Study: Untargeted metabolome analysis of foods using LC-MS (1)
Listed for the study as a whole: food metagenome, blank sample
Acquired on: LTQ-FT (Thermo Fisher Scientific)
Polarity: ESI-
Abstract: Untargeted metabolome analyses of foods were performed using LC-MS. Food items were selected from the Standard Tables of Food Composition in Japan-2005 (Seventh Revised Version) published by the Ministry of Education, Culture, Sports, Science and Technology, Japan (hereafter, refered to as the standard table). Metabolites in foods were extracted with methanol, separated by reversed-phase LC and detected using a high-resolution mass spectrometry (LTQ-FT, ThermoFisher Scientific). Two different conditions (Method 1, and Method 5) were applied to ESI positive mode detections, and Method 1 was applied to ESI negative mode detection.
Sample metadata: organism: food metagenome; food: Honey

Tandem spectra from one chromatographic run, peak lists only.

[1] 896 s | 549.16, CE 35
ProductMz | int
503.23 | 1.00

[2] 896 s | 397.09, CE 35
ProductMz | int
323.20 | 1.00
350.89 | 0.53
161.00 | 0.08
309.13 | 0.07
353.46 | 0.07
217.08 | 0.06
361.20 | 0.05
253.27 | 0.05
271.27 | 0.04
178.94 | 0.03

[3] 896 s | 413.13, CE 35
ProductMz | int
323.20 | 1.00
367.14 | 0.23
233.15 | 0.18
366.09 | 0.16
289.20 | 0.05
365.08 | 0.05
353.20 | 0.05
339.38 | 0.03
137.10 | 0.03
395.23 | 0.02

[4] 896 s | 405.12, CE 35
ProductMz | int
243.21 | 1.00
359.18 | 0.68
375.05 | 0.64
387.57 | 0.55
274.22 | 0.43
378.39 | 0.36
361.36 | 0.33
363.17 | 0.32
134.85 | 0.29
277.35 | 0.28

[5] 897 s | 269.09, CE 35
ProductMz | int
179.03 | 1.00
88.95 | 0.36
209.00 | 0.21
225.05 | 0.18
241.10 | 0.15
251.22 | 0.10
239.19 | 0.09
124.98 | 0.08
118.97 | 0.08
134.88 | 0.07

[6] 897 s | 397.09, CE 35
ProductMz | int
323.10 | 1.00
351.06 | 0.28
369.32 | 0.05
353.13 | 0.03
325.26 | 0.03
336.21 | 0.03
216.98 | 0.02
379.38 | 0.02
272.03 | 0.02
339.03 | 0.02

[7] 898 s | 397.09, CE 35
ProductMz | int
323.18 | 1.00
353.25 | 0.44
352.18 | 0.24
355.17 | 0.17
325.42 | 0.17
339.00 | 0.14
371.29 | 0.13
381.01 | 0.13
261.09 | 0.12
183.24 | 0.12

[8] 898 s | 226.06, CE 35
ProductMz | int
180.10 | 1.00
179.01 | 0.26
182.28 | 0.07
161.80 | 0.06
136.11 | 0.04
195.90 | 0.04
154.01 | 0.03
149.03 | 0.03
166.13 | 0.03
197.95 | 0.03

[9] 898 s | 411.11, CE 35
ProductMz | int
365.04 | 1.00
305.14 | 0.06
323.18 | 0.05
321.11 | 0.03
231.01 | 0.02

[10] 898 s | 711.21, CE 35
ProductMz | int
665.38 | 1.00
355.20 | 0.35
694.30 | 0.35
387.54 | 0.34
459.21 | 0.33
353.33 | 0.30
367.29 | 0.23
683.02 | 0.17
305.02 | 0.14
693.26 | 0.12

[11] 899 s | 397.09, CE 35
ProductMz | int
323.25 | 1.00
351.09 | 0.34
369.15 | 0.13
353.24 | 0.12
337.24 | 0.06
355.24 | 0.05
234.98 | 0.05
245.14 | 0.04
379.13 | 0.04
361.05 | 0.04

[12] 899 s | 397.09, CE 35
ProductMz | int
339.30 | 1.00
353.38 | 0.61
355.22 | 0.61
309.12 | 0.56
358.37 | 0.39
323.29 | 0.34
381.16 | 0.30
341.36 | 0.29
295.34 | 0.25
178.88 | 0.24

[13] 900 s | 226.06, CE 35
ProductMz | int
180.03 | 1.00
178.93 | 0.20
208.11 | 0.10
182.17 | 0.07
111.00 | 0.03
198.36 | 0.03
124.10 | 0.02

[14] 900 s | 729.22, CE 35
ProductMz | int
540.36 | 1.00
385.40 | 0.86
402.96 | 0.79
386.17 | 0.70
446.94 | 0.65
476.83 | 0.61
405.11 | 0.49
566.16 | 0.48
681.15 | 0.43
666.21 | 0.36

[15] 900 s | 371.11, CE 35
ProductMz | int
325.14 | 1.00
323.10 | 0.13
324.25 | 0.10

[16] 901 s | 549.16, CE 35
ProductMz | int
504.31 | 1.00
360.07 | 0.06
461.84 | 0.05
506.05 | 0.05
394.11 | 0.04
368.17 | 0.03
531.78 | 0.03
293.78 | 0.03

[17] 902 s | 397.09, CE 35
ProductMz | int
309.25 | 1.00
381.09 | 0.62
353.31 | 0.58
281.17 | 0.52
264.83 | 0.41
355.34 | 0.35
241.25 | 0.35
326.14 | 0.32
299.25 | 0.31
322.89 | 0.27

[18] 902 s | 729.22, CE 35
ProductMz | int
665.32 | 1.00
503.25 | 0.55
709.58 | 0.45
669.32 | 0.33
639.20 | 0.32
386.48 | 0.28
673.75 | 0.28
549.19 | 0.25
325.90 | 0.22
548.12 | 0.18

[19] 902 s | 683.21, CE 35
ProductMz | int
340.99 | 1.00
646.57 | 0.22
322.81 | 0.16
557.29 | 0.10
503.52 | 0.10
664.91 | 0.09
262.60 | 0.07
371.11 | 0.07
286.47 | 0.06
520.49 | 0.05

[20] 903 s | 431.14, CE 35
ProductMz | int
341.02 | 1.00
179.00 | 0.29
160.97 | 0.27
263.00 | 0.13
322.97 | 0.11
251.23 | 0.06
280.91 | 0.06
250.55 | 0.05
221.05 | 0.05
384.14 | 0.04

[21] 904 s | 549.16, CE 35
ProductMz | int
504.30 | 1.00
503.24 | 0.18
370.19 | 0.05
460.19 | 0.02

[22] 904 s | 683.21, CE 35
ProductMz | int
340.89 | 1.00
359.22 | 0.48
665.34 | 0.31
445.28 | 0.10
322.90 | 0.10
520.61 | 0.10
521.27 | 0.09
621.08 | 0.07
225.21 | 0.06
562.79 | 0.06

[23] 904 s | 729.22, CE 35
ProductMz | int
708.23 | 1.00
548.91 | 0.62
638.89 | 0.46
665.29 | 0.41
511.37 | 0.32
709.31 | 0.30
478.52 | 0.22
386.47 | 0.18
566.73 | 0.17
269.19 | 0.12

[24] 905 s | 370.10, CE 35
ProductMz | int
324.13 | 1.00
323.18 | 0.50

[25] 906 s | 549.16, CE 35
ProductMz | int
504.18 | 1.00
503.34 | 0.17
532.36 | 0.05
462.31 | 0.03
541.44 | 0.02
324.09 | 0.02

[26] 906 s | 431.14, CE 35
ProductMz | int
341.06 | 1.00
179.00 | 0.39
160.96 | 0.31
250.88 | 0.15
262.92 | 0.15
280.90 | 0.05
322.69 | 0.05
323.30 | 0.04
385.19 | 0.04
221.04 | 0.03

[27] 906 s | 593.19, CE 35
ProductMz | int
503.20 | 1.00

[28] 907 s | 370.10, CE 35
ProductMz | int
324.12 | 1.00
323.09 | 0.33

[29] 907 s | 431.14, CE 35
ProductMz | int
340.99 | 1.00
179.01 | 0.33
160.95 | 0.30
262.93 | 0.14
251.17 | 0.08
322.80 | 0.07
280.88 | 0.05
250.47 | 0.04
142.99 | 0.04
385.27 | 0.04

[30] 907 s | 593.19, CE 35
ProductMz | int
503.33 | 1.00

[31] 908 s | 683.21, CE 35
ProductMz | int
341.24 | 1.00
664.76 | 0.85
502.75 | 0.69
359.25 | 0.54
523.95 | 0.49
503.48 | 0.40
484.48 | 0.34
653.08 | 0.21
665.40 | 0.20
534.73 | 0.19

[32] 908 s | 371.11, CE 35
ProductMz | int
325.20 | 1.00
323.13 | 0.19
324.28 | 0.19

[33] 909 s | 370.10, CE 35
ProductMz | int
324.20 | 1.00
323.18 | 0.46

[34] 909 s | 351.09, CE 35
ProductMz | int
305.03 | 1.00
323.12 | 0.06

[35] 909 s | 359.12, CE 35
ProductMz | int
323.06 | 1.00
298.91 | 0.63
315.03 | 0.30
215.13 | 0.29
329.16 | 0.23
112.79 | 0.20
343.31 | 0.18
142.01 | 0.18
313.15 | 0.17
225.25 | 0.15

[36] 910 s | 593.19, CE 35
ProductMz | int
503.20 | 1.00

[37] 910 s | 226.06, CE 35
ProductMz | int
179.93 | 1.00
179.01 | 0.12
208.03 | 0.10
198.15 | 0.05
167.83 | 0.04
162.08 | 0.04
203.93 | 0.02

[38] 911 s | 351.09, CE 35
ProductMz | int
305.02 | 1.00
323.18 | 0.07

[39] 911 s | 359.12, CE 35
ProductMz | int
329.21 | 1.00
340.95 | 0.75
189.10 | 0.56
323.37 | 0.43
299.25 | 0.43
268.17 | 0.34
197.06 | 0.33
130.00 | 0.27
281.05 | 0.27
251.00 | 0.26

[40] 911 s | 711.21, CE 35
ProductMz | int
665.36 | 1.00
503.31 | 0.19
440.13 | 0.09
359.28 | 0.09
588.96 | 0.07
537.01 | 0.06
692.22 | 0.06
646.95 | 0.04
417.33 | 0.04
349.29 | 0.04

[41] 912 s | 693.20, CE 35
ProductMz | int
604.20 | 1.00
513.02 | 0.83
503.34 | 0.44
446.98 | 0.36
676.74 | 0.33
535.30 | 0.28
562.10 | 0.16

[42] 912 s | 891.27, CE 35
ProductMz | int
527.57 | 1.00
800.31 | 0.97
682.78 | 0.91
773.27 | 0.41
545.39 | 0.38
560.10 | 0.33
871.12 | 0.33

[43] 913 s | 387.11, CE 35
ProductMz | int
341.17 | 1.00
179.03 | 0.03

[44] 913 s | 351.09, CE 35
ProductMz | int
305.04 | 1.00
323.17 | 0.07
179.03 | 0.02

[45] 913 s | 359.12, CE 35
ProductMz | int
323.19 | 1.00
214.65 | 0.35
322.44 | 0.33
344.25 | 0.32
328.09 | 0.30
257.01 | 0.29
287.04 | 0.28
176.89 | 0.28
108.09 | 0.27
315.18 | 0.25

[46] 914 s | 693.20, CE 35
ProductMz | int
574.35 | 1.00
648.22 | 0.80
503.49 | 0.77
272.03 | 0.69
504.46 | 0.69
249.01 | 0.56
328.25 | 0.52
207.24 | 0.48
352.58 | 0.25
344.40 | 0.25

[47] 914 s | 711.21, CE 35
ProductMz | int
665.32 | 1.00
503.63 | 0.08
530.92 | 0.07
365.01 | 0.05
482.72 | 0.04
386.14 | 0.04
434.72 | 0.04
368.29 | 0.03
444.42 | 0.03
663.31 | 0.02

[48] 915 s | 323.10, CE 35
ProductMz | int
160.93 | 1.00
232.99 | 0.75
112.97 | 0.40
305.19 | 0.35
220.97 | 0.30
142.97 | 0.29
178.96 | 0.19
100.89 | 0.18
203.06 | 0.10
118.98 | 0.07

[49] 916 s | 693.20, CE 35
ProductMz | int
369.24 | 1.00
411.73 | 0.50
572.99 | 0.35
531.03 | 0.30
591.10 | 0.29
505.38 | 0.23
407.00 | 0.21
426.21 | 0.20
431.02 | 0.18
330.36 | 0.16

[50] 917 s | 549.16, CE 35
ProductMz | int
503.34 | 1.00

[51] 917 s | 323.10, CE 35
ProductMz | int
160.95 | 1.00
233.03 | 0.83
112.97 | 0.36
305.09 | 0.31
221.04 | 0.29
142.91 | 0.28
100.91 | 0.21
203.04 | 0.17
178.90 | 0.17
215.06 | 0.08

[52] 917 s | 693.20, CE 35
ProductMz | int
341.16 | 1.00
335.22 | 0.93
647.18 | 0.89
369.15 | 0.87
559.10 | 0.64
459.44 | 0.50
531.43 | 0.28
675.27 | 0.24

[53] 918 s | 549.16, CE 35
ProductMz | int
503.22 | 1.00

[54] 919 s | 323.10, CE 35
ProductMz | int
161.01 | 1.00
233.08 | 0.89
305.17 | 0.38
112.90 | 0.36
142.96 | 0.32
221.03 | 0.25
100.97 | 0.17
179.04 | 0.16
203.05 | 0.11
275.10 | 0.09

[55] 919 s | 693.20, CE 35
ProductMz | int
531.43 | 1.00
471.18 | 0.56
602.54 | 0.54
486.50 | 0.52
636.36 | 0.40
546.12 | 0.29
588.18 | 0.22
646.83 | 0.22
675.54 | 0.21
369.41 | 0.16

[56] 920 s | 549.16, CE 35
ProductMz | int
503.19 | 1.00

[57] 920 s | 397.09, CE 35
ProductMz | int
323.16 | 1.00
351.00 | 0.46
337.37 | 0.05
379.12 | 0.03
233.07 | 0.02
178.92 | 0.02

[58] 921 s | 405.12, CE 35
ProductMz | int
387.61 | 1.00
361.11 | 0.74
376.46 | 0.70
333.21 | 0.70
317.35 | 0.65
361.94 | 0.62
243.23 | 0.58
360.41 | 0.55
319.10 | 0.51
327.26 | 0.48

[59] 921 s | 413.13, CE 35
ProductMz | int
323.06 | 1.00
367.11 | 0.56
232.98 | 0.27
366.12 | 0.27
289.20 | 0.21
278.89 | 0.13
385.45 | 0.13
395.04 | 0.12
352.84 | 0.12
351.13 | 0.11

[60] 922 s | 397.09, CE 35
ProductMz | int
323.18 | 1.00
350.99 | 0.55
235.20 | 0.04
379.16 | 0.03
337.46 | 0.03
295.25 | 0.02

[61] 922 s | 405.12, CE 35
ProductMz | int
359.06 | 1.00
361.36 | 0.46
375.05 | 0.43
345.01 | 0.42
376.61 | 0.42
343.35 | 0.33
181.15 | 0.30
199.21 | 0.21
152.83 | 0.21
289.39 | 0.18

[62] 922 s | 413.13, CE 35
ProductMz | int
323.15 | 1.00
251.18 | 0.54
367.12 | 0.44
395.09 | 0.41
353.14 | 0.38
341.15 | 0.28
325.42 | 0.25
289.06 | 0.25
369.25 | 0.22
329.17 | 0.22

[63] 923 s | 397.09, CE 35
ProductMz | int
322.96 | 1.00
215.22 | 0.53
355.25 | 0.33
339.35 | 0.31
325.49 | 0.31
337.29 | 0.26
285.18 | 0.25
371.00 | 0.22
191.10 | 0.20
381.45 | 0.20

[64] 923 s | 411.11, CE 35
ProductMz | int
365.02 | 1.00
323.22 | 0.05
305.12 | 0.05
231.04 | 0.05
351.16 | 0.04
369.19 | 0.03
367.28 | 0.03
256.20 | 0.03
354.40 | 0.02
382.30 | 0.02

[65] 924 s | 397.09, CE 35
ProductMz | int
323.12 | 1.00
350.94 | 0.41
379.57 | 0.08
158.95 | 0.05
143.03 | 0.05
245.01 | 0.05
271.00 | 0.05
233.02 | 0.04
179.16 | 0.03
250.26 | 0.03

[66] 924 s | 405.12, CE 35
ProductMz | int
361.15 | 1.00
302.15 | 0.78
376.14 | 0.71
375.28 | 0.66
321.05 | 0.47
387.35 | 0.42
241.31 | 0.42
295.15 | 0.34
335.35 | 0.33
231.03 | 0.30

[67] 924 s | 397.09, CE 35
ProductMz | int
323.06 | 1.00
353.10 | 0.37
325.27 | 0.33
339.22 | 0.33
309.21 | 0.14
343.46 | 0.11
380.92 | 0.10
268.01 | 0.09
221.20 | 0.08
363.13 | 0.08

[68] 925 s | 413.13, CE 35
ProductMz | int
323.14 | 1.00
367.15 | 0.49
289.07 | 0.18
353.02 | 0.13
250.75 | 0.11
233.10 | 0.10
369.06 | 0.10
366.05 | 0.09
141.05 | 0.05
229.21 | 0.05

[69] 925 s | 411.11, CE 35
ProductMz | int
365.11 | 1.00
305.12 | 0.11
321.03 | 0.06
351.29 | 0.06
323.08 | 0.06
393.22 | 0.04
281.13 | 0.04
230.87 | 0.03
313.24 | 0.02
232.92 | 0.02

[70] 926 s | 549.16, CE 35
ProductMz | int
504.29 | 1.00
503.41 | 0.16

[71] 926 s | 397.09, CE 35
ProductMz | int
323.17 | 1.00
353.10 | 0.81
309.13 | 0.29
269.07 | 0.18
369.27 | 0.17
324.68 | 0.15
351.14 | 0.14
219.08 | 0.14
338.95 | 0.14
236.34 | 0.13

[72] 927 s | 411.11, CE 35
ProductMz | int
365.09 | 1.00
293.11 | 0.14
393.37 | 0.13
323.35 | 0.10
382.99 | 0.09
230.93 | 0.09
333.00 | 0.08
251.34 | 0.08
321.24 | 0.07
295.95 | 0.06

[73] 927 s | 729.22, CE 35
ProductMz | int
639.14 | 1.00
444.95 | 0.96
549.13 | 0.94
633.07 | 0.68
669.25 | 0.65
558.27 | 0.52
387.38 | 0.29
447.01 | 0.29
666.48 | 0.28
631.18 | 0.25

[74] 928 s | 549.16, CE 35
ProductMz | int
504.35 | 1.00
503.53 | 0.22

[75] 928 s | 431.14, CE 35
ProductMz | int
340.99 | 1.00
160.91 | 0.34
178.94 | 0.32
262.94 | 0.17
250.93 | 0.15
322.98 | 0.07
280.82 | 0.07
221.11 | 0.04
384.22 | 0.04
385.08 | 0.03

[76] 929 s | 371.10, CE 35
ProductMz | int
325.16 | 1.00
323.13 | 0.16
324.25 | 0.15

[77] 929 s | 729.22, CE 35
ProductMz | int
639.44 | 1.00
469.53 | 0.73
666.32 | 0.67
694.12 | 0.57
405.28 | 0.48
665.47 | 0.48
333.27 | 0.25
559.19 | 0.23
519.16 | 0.21
683.06 | 0.21

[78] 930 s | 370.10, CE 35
ProductMz | int
324.19 | 1.00
323.16 | 0.41

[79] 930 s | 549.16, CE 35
ProductMz | int
504.29 | 1.00
503.26 | 0.05

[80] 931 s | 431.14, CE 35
ProductMz | int
341.03 | 1.00
178.92 | 0.32
161.03 | 0.29
250.89 | 0.15
262.87 | 0.13
323.09 | 0.07
384.14 | 0.05
281.09 | 0.05
221.07 | 0.05
322.47 | 0.04

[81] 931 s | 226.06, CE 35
ProductMz | int
180.10 | 1.00
179.38 | 0.38
208.06 | 0.08
198.07 | 0.06
196.01 | 0.05
182.09 | 0.04
207.21 | 0.04
143.96 | 0.03
166.82 | 0.02
110.03 | 0.02

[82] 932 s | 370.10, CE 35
ProductMz | int
324.13 | 1.00
323.16 | 0.38

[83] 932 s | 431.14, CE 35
ProductMz | int
341.05 | 1.00
178.99 | 0.32
160.92 | 0.23
251.07 | 0.13
263.01 | 0.09
322.85 | 0.09
280.92 | 0.07
221.06 | 0.05
384.37 | 0.04
385.26 | 0.04

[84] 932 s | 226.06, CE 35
ProductMz | int
195.99 | 1.00
207.92 | 0.95
179.92 | 0.76
198.01 | 0.51
162.24 | 0.37

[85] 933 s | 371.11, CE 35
ProductMz | int
325.14 | 1.00
324.28 | 0.14
323.12 | 0.09
191.11 | 0.02

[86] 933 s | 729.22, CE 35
ProductMz | int
386.13 | 1.00
296.39 | 0.72
282.22 | 0.62
683.57 | 0.58
224.96 | 0.55
668.28 | 0.51
603.32 | 0.51
325.30 | 0.48
549.13 | 0.44
422.45 | 0.42

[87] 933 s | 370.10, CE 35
ProductMz | int
324.16 | 1.00
323.13 | 0.29

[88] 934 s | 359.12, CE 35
ProductMz | int
323.10 | 1.00
213.08 | 0.51
221.07 | 0.43
313.32 | 0.39
284.88 | 0.30
331.02 | 0.30
344.55 | 0.29
215.11 | 0.26
279.34 | 0.26
267.42 | 0.26

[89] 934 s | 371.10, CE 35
ProductMz | int
325.21 | 1.00
323.14 | 0.12
324.18 | 0.10

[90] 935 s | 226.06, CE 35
ProductMz | int
225.68 | 1.00
198.13 | 1.00
182.02 | 0.25
163.98 | 0.23
199.05 | 0.17
196.08 | 0.11

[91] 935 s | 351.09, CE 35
ProductMz | int
305.10 | 1.00
323.11 | 0.05

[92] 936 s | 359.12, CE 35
ProductMz | int
323.15 | 1.00
341.21 | 0.53
315.08 | 0.38
322.04 | 0.31
299.21 | 0.31
184.92 | 0.30
227.31 | 0.29
179.03 | 0.28
329.18 | 0.24
331.15 | 0.22

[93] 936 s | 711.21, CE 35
ProductMz | int
665.34 | 1.00
366.99 | 0.18
503.02 | 0.15
207.24 | 0.14
507.12 | 0.08
626.38 | 0.07
539.90 | 0.06
667.04 | 0.04
512.20 | 0.02

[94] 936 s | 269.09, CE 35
ProductMz | int
178.98 | 1.00
240.96 | 0.76
181.09 | 0.34
238.08 | 0.31
239.54 | 0.19
190.88 | 0.17
196.88 | 0.15
242.19 | 0.11
143.04 | 0.08
227.07 | 0.06

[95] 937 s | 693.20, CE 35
ProductMz | int
387.19 | 1.00
368.91 | 0.79
503.07 | 0.74
217.06 | 0.59
504.18 | 0.42
528.47 | 0.32
604.35 | 0.29
472.07 | 0.27
664.43 | 0.24

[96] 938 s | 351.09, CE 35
ProductMz | int
305.09 | 1.00
323.23 | 0.09
179.01 | 0.02

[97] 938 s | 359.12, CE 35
ProductMz | int
316.11 | 1.00
269.08 | 0.78
323.14 | 0.78
299.19 | 0.71
221.07 | 0.70
341.27 | 0.54
226.29 | 0.51
317.09 | 0.46
322.08 | 0.40
329.30 | 0.40

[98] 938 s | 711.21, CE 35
ProductMz | int
665.33 | 1.00
366.29 | 0.09
368.50 | 0.07
437.12 | 0.06
647.47 | 0.05
527.40 | 0.04
387.21 | 0.04
386.31 | 0.04
496.18 | 0.03
429.28 | 0.03

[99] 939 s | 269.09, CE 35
ProductMz | int
241.02 | 1.00
212.18 | 0.73
211.11 | 0.72
125.00 | 0.63
179.13 | 0.58
191.15 | 0.52
209.01 | 0.40
194.93 | 0.36
251.12 | 0.34
142.14 | 0.32

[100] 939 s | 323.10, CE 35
ProductMz | int
161.02 | 1.00
233.08 | 0.91
112.91 | 0.43
305.17 | 0.31
142.93 | 0.25
221.07 | 0.24
100.98 | 0.24
178.99 | 0.16
203.00 | 0.15
118.90 | 0.08

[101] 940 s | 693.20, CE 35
ProductMz | int
349.67 | 1.00
633.26 | 0.48
595.67 | 0.45
411.49 | 0.29
512.60 | 0.17
504.18 | 0.15
229.32 | 0.12
369.23 | 0.09
206.71 | 0.08

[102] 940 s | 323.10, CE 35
ProductMz | int
160.84 | 1.00
161.97 | 0.86
306.08 | 0.80
234.07 | 0.76
233.05 | 0.44
112.99 | 0.44
305.16 | 0.36
142.94 | 0.30
100.98 | 0.28
222.07 | 0.26

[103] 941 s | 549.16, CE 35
ProductMz | int
503.32 | 1.00

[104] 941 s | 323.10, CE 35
ProductMz | int
161.01 | 1.00
232.96 | 0.90
112.92 | 0.39
305.15 | 0.30
142.97 | 0.24
221.13 | 0.23
100.99 | 0.22
202.99 | 0.12
178.91 | 0.12
275.11 | 0.12

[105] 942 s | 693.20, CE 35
ProductMz | int
527.25 | 1.00
470.89 | 0.78
263.24 | 0.51
219.13 | 0.49
531.22 | 0.49
602.38 | 0.44
369.29 | 0.38
396.27 | 0.36
673.40 | 0.31
341.27 | 0.24

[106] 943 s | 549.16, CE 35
ProductMz | int
503.21 | 1.00

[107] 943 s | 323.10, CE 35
ProductMz | int
160.91 | 1.00
233.06 | 0.95
112.96 | 0.43
305.22 | 0.33
143.01 | 0.25
221.09 | 0.25
100.94 | 0.19
178.97 | 0.16
203.12 | 0.14
124.94 | 0.10

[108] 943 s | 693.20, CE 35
ProductMz | int
369.00 | 1.00
503.45 | 0.76
513.46 | 0.37
531.28 | 0.31
572.35 | 0.29
568.89 | 0.23
367.37 | 0.20
603.24 | 0.19
324.92 | 0.15

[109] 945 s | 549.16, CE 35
ProductMz | int
503.23 | 1.00

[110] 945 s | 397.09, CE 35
ProductMz | int
323.20 | 1.00
350.99 | 0.48
353.37 | 0.04
367.24 | 0.03
254.87 | 0.03
216.98 | 0.03
161.22 | 0.02
309.32 | 0.02

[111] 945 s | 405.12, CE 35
ProductMz | int
377.25 | 1.00
225.26 | 0.62
333.46 | 0.61
175.20 | 0.58
263.30 | 0.57
287.54 | 0.54
387.30 | 0.53
243.04 | 0.53
272.75 | 0.41
303.32 | 0.33

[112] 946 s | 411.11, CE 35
ProductMz | int
395.21 | 1.00
251.10 | 0.59
323.07 | 0.55
366.08 | 0.40
289.08 | 0.37
367.02 | 0.35
219.24 | 0.26
220.89 | 0.24
369.30 | 0.22
233.06 | 0.18

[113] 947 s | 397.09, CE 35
ProductMz | int
323.12 | 1.00
351.09 | 0.45
235.11 | 0.12
379.31 | 0.10
337.06 | 0.09
369.05 | 0.08
312.82 | 0.07
353.21 | 0.05
179.18 | 0.05
217.11 | 0.04

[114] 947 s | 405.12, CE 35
ProductMz | int
314.95 | 1.00
261.07 | 0.93
361.24 | 0.93
332.16 | 0.91
387.37 | 0.86
377.24 | 0.83
249.21 | 0.78
333.18 | 0.69
344.97 | 0.57
256.16 | 0.48

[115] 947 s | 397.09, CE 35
ProductMz | int
352.94 | 1.00
323.16 | 0.98
309.32 | 0.95
237.17 | 0.73
325.22 | 0.56
219.04 | 0.50
296.90 | 0.39
247.20 | 0.38
371.10 | 0.35
279.14 | 0.31

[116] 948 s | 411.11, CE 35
ProductMz | int
365.12 | 1.00
323.17 | 0.07
305.15 | 0.05
393.36 | 0.04
367.24 | 0.03
253.03 | 0.02
249.14 | 0.02

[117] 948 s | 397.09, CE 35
ProductMz | int
323.17 | 1.00
351.04 | 0.32
379.11 | 0.04
161.24 | 0.03
292.29 | 0.02

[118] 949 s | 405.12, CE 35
ProductMz | int
396.44 | 1.00
377.19 | 0.77
305.07 | 0.72
233.16 | 0.71
363.37 | 0.68
390.29 | 0.45
175.09 | 0.40
199.14 | 0.36
334.10 | 0.35
386.47 | 0.30
